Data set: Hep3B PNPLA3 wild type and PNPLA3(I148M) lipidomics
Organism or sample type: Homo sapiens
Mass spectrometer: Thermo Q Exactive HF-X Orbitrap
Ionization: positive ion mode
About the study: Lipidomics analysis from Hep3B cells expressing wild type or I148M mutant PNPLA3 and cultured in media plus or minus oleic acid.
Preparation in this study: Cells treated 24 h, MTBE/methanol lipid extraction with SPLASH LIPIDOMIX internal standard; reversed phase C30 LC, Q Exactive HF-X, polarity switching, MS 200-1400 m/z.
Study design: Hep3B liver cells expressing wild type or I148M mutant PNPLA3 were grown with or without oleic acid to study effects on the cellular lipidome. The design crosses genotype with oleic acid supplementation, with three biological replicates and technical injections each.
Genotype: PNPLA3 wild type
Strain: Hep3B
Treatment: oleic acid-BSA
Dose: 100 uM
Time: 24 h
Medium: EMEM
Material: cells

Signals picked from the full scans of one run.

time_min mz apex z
15.04 1354.8939 9.3e5 1
15.04 285.2424 5.9e5 -
15.05 591.4959 3.3e6 1
15.05 744.5544 6.5e5 -
15.05 1160.0038 5.5e5 -
15.06 1186.0186 4.7e6 1
15.06 829.6812 1.4e6 1
15.06 607.4703 9.4e5 -
15.06 848.6153 8.3e5 1
15.06 800.6192 5.1e5 -
15.08 1281.8412 2.6e6 1
15.08 1150.7843 1.7e6 1
15.08 1228.0077 1.5e6 1
15.08 679.4817 1.3e6 -
15.08 604.6002 1.1e6 -
15.08 685.4991 9.5e5 1
15.08 764.6401 7.5e5 1
15.08 762.6567 6.9e5 -
15.09 586.5405 5.2e6 1
15.09 595.5297 4.0e6 1
15.09 551.5035 3.4e6 1
15.09 1181.0632 2.0e6 1
15.09 680.4809 1.7e6 -
15.09 1130.7538 1.5e6 1
15.09 1090.7618 9.5e5 1
15.09 834.6057 7.0e5 -
15.09 1149.7983 6.1e5 -
15.09 420.3322 5.1e5 -
15.11 1125.7989 3.1e6 1
15.13 688.5872 4.2e6 1
15.13 1254.0233 1.7e6 1
15.13 367.3206 9.8e5 -
15.13 617.0117 5.0e5 -
15.13 541.4504 5.0e5 -
15.14 723.5109 1.0e6 1
15.14 341.1238 8.3e5 -
15.14 337.4694 7.7e5 -
15.15 663.4536 3.8e6 1
15.15 584.4732 1.2e6 1
15.15 676.5876 8.7e5 -
